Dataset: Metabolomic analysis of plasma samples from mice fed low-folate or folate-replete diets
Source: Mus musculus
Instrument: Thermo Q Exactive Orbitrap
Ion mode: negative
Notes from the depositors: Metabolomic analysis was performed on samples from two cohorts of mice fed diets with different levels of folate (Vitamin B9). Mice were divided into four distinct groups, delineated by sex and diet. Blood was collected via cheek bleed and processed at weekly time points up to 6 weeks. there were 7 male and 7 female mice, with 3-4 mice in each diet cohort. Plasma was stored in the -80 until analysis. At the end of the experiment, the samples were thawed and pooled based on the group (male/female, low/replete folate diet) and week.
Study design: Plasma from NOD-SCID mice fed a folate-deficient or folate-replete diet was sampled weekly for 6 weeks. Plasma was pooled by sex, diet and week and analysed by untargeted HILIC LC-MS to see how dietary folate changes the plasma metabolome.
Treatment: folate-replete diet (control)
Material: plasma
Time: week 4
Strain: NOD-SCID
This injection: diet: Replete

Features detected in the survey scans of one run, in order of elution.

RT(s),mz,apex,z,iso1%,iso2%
404,296.764,2.9e5,-,-,-
404,283.802,1.5e5,-,-,-
404,192.034,4.1e4,-,-,-
404,185.155,3.9e4,-,-,-
405,103.999,7.7e4,-,-,-
405,199.098,6.9e4,-,-,-
405,278.798,4.3e4,-,-,-
405,141.092,3.8e4,-,-,-
405,209.024,3.4e4,-,-,-
405,411.116,3.4e4,-,-,-
406,285.800,1.9e5,-,-,-
406,376.935,1.4e5,-,-,-
406,367.152,1.2e5,1,26,-
406,301.006,1.2e5,-,-,-
406,298.957,1.2e5,-,-,-
406,141.067,9.6e4,-,-,-
406,180.053,8.2e4,-,-,-
406,229.033,6.2e4,-,-,-
406,314.730,6.1e4,-,-,-
406,205.160,5.8e4,-,-,-
406,203.054,5.6e4,-,-,-
406,346.083,4.1e4,-,-,-
406,125.024,4.0e4,-,-,-
407,303.120,4.0e5,1,16,-
407,223.009,2.2e5,-,-,-
407,124.987,1.7e5,-,-,-
407,383.699,8.5e4,-,-,-
407,116.035,7.7e4,-,-,-
407,318.997,7.2e4,-,-,-
407,124.998,6.7e4,-,-,-
407,222.099,4.2e4,-,-,-
407,77.970,4.0e4,-,-,-
407,849.609,4.0e4,-,-,-
407,869.412,3.7e4,-,-,-
409,292.768,3.1e5,-,-,-
409,267.035,2.2e5,-,-,-
409,79.957,1.6e5,-,-,-
409,145.051,1.3e5,-,-,-
409,143.035,1.1e5,-,-,-
409,344.017,8.8e4,-,-,-
